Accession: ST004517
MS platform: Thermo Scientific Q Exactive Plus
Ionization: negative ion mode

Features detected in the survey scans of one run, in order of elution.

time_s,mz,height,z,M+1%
923,169.0256,4.5e5,-,-
923,124.0017,2.5e5,-,-
923,101.9809,1.6e5,-,-
923,191.0077,1.2e5,-,-
923,146.9661,1.1e5,-,-
924,131.0363,1.3e5,-,-
924,90.0098,1.3e5,-,-
924,98.9393,1.2e5,-,-
925,571.4375,8.5e4,1,40
926,116.9210,4.3e5,-,-
926,90.0099,1.7e5,-,-
926,131.0365,1.7e5,-,-
926,107.0364,1.5e5,-,-
926,92.0255,8.4e4,-,-
927,84.9908,1.8e5,-,-
928,337.2059,1.6e5,1,19
928,101.9809,1.5e5,-,-
929,124.0017,3.8e5,-,-
929,191.0077,1.7e5,1,7
930,106.0411,7.4e5,-,-
930,145.0521,1.9e5,-,-
930,107.0364,1.4e5,-,-
930,101.9338,1.4e5,-,-
930,83.0252,1.4e5,-,-
930,131.0365,1.4e5,-,-
930,130.0412,9.9e4,-,-
930,110.0360,8.3e4,-,-
931,90.0098,1.5e5,-,-
932,169.0257,4.8e5,-,-
933,145.0518,8.2e4,-,-
935,90.0098,7.8e4,-,-
937,653.5117,3.1e5,1,38
938,457.2268,3.7e5,1,30
938,101.9338,1.7e5,-,-
939,106.0412,6.8e5,1,11
940,145.0521,1.1e5,-,-
940,131.0365,9.4e4,-,-
940,83.0252,8.3e4,-,-
940,107.0365,7.6e4,-,-
941,116.9210,1.6e5,-,-
942,106.0411,9.0e5,1,5
943,90.0098,7.8e4,-,-
945,144.9236,7.6e5,-,-
945,84.9908,1.2e5,-,-
945,101.9339,9.6e4,-,-
946,90.0098,9.2e4,-,-
947,116.9210,1.6e5,-,-
948,90.0099,1.1e5,-,-
949,144.9237,7.4e5,-,-
950,84.9908,1.2e5,-,-
950,90.0098,8.9e4,-,-
950,101.9338,9.6e4,-,-
951,144.9236,7.8e5,-,-
953,145.0518,1.0e5,-,-
953,90.0098,8.9e4,-,-
953,131.0365,8.8e4,-,-
953,169.0257,4.5e5,-,-
956,145.0520,9.2e4,-,-
956,116.0255,7.7e4,-,-
958,106.0412,5.7e5,-,-
959,144.9236,7.5e5,-,-
959,101.9339,9.6e4,-,-
961,84.9908,1.2e5,-,-
961,145.0521,8.8e4,-,-
961,131.0365,7.8e4,-,-
963,116.9210,4.2e5,-,-
963,183.9346,5.5e5,1,2
963,131.0365,1.9e5,-,-
963,90.0098,1.6e5,-,-
963,107.0364,1.6e5,-,-
963,98.9393,1.1e5,-,-
963,116.0255,8.3e4,-,-
964,593.4795,2.9e5,1,38
964,573.4532,1.9e5,1,41
965,383.1901,5.6e5,1,26
965,116.9286,3.4e5,-,-
965,101.9339,3.4e5,1,4
965,99.9259,3.0e5,1,6
965,339.2004,1.9e5,1,21
965,403.2859,1.6e5,1,28
965,134.8949,1.6e5,-,-
965,680.5843,1.6e5,1,49
965,283.2647,1.5e5,1,21
965,265.1484,1.3e5,1,12
965,525.3264,1.0e5,1,26
965,600.5218,8.3e4,-,-
965,293.1792,7.6e4,1,15
965,116.9210,5.2e5,1,7
965,145.9238,2.7e5,1,9
965,113.9264,2.2e5,-,-
965,231.9320,2.0e5,-,-
965,117.9192,1.2e5,1,4
965,142.9292,1.1e5,-,-
966,591.3912,1.8e5,1,42
967,105.9605,9.6e4,-,-
967,124.0017,2.4e5,-,-
968,196.0367,1.9e5,1,8
969,169.0258,4.4e5,-,-
969,90.0099,2.0e5,1,5
969,131.0366,1.7e5,1,7
969,145.0523,1.4e5,-,-
969,107.0365,1.0e5,-,-
969,130.0413,8.7e4,1,5
969,116.0256,8.2e4,1,7
970,116.9286,1.5e5,-,-
971,84.9908,1.2e5,-,-
974,124.0017,3.1e5,-,-
974,145.9238,1.0e5,-,-
974,116.9210,1.9e5,-,-
975,101.9338,1.1e5,-,-
977,116.9210,1.9e5,-,-
977,101.9339,1.1e5,-,-
977,619.4225,2.0e5,1,39
978,658.4335,1.1e5,1,43
978,131.0366,7.7e4,1,8
978,116.9210,2.0e5,-,-
978,124.0019,1.4e5,-,-
980,116.9209,1.8e5,-,-
980,145.0522,8.1e4,-,-
982,485.2833,3.4e5,1,33
984,144.9236,8.9e5,-,-
984,169.0257,4.1e5,-,-
984,116.9210,2.0e5,-,-
984,101.9338,1.2e5,-,-
984,623.5376,7.9e4,-,-
984,106.0411,9.7e5,-,-
984,131.0365,1.1e5,-,-
984,90.0098,1.1e5,-,-
988,90.0098,8.6e4,-,-
988,145.0522,8.4e4,-,-
988,131.0365,7.6e4,-,-
988,101.9338,1.3e5,-,-
989,145.9238,1.0e5,-,-
990,116.9210,2.0e5,-,-
990,84.9908,1.4e5,-,-
993,84.9908,1.7e5,-,-
993,101.9339,1.4e5,-,-
994,169.0258,4.4e5,-,-
994,145.0522,1.6e5,1,8
994,131.0365,1.4e5,1,6
994,90.0099,1.1e5,1,4
994,107.0365,8.9e4,-,-
994,116.0256,7.9e4,-,-
994,130.0413,7.4e4,-,-
996,443.2481,2.0e5,1,29
996,116.9287,1.7e5,-,-
996,101.9339,1.4e5,-,-
996,489.2537,1.3e5,1,30
996,528.2648,9.5e4,1,40
996,595.4949,7.6e4,1,39
1000,196.0367,2.0e5,1,8
1001,101.9339,1.4e5,-,-
1003,116.9286,1.7e5,-,-
1004,145.0522,1.2e5,-,-
1004,83.0252,1.1e5,-,-
1004,92.0256,7.8e4,-,-
1004,607.4226,1.0e5,1,38
1004,90.0099,2.2e5,1,4
1004,99.9259,1.9e5,1,5
1004,387.2912,1.5e5,1,26
1004,101.9339,1.5e5,-,-
1004,116.0255,1.3e5,1,6
1004,131.0365,1.3e5,1,7
1004,141.0210,8.4e4,-,-
1007,84.9908,2.2e5,-,-
1007,113.9264,1.2e5,-,-
1009,116.9210,2.8e5,-,-
1011,106.0412,6.0e5,-,-
1012,251.9485,8.1e4,-,-
1012,619.4222,8.0e4,1,39
1015,145.0519,8.3e4,-,-
1015,116.9286,2.3e5,-,-
1015,101.9338,1.8e5,-,-
1015,169.0257,4.0e5,-,-
1016,116.9210,3.0e5,-,-
1016,145.9238,1.6e5,-,-
1017,142.9678,1.2e5,-,-
1019,84.0092,9.6e5,-,-
1019,131.0364,1.1e5,-,-
1019,145.0521,9.3e4,-,-
1019,90.0098,8.2e4,-,-
1020,116.9286,2.3e5,-,-
1020,139.9447,1.4e5,-,-
1020,631.4949,1.1e5,1,44
1023,106.0412,2.8e5,-,-
1026,113.9263,1.3e5,-,-
1026,131.0364,1.1e5,-,-
1026,145.0520,1.1e5,-,-
1026,90.0098,8.9e4,-,-
1026,116.0255,8.5e4,-,-
1026,98.9393,7.7e4,-,-
1026,130.0411,7.5e4,-,-
1027,183.9346,5.3e5,-,-
1027,142.9677,1.1e5,1,6
1029,84.9908,4.2e5,-,-
1029,139.9447,1.6e5,-,-
1030,90.0098,1.8e5,-,-
1030,145.0520,1.5e5,-,-
1030,116.0255,1.2e5,-,-
1030,130.0412,8.2e4,-,-
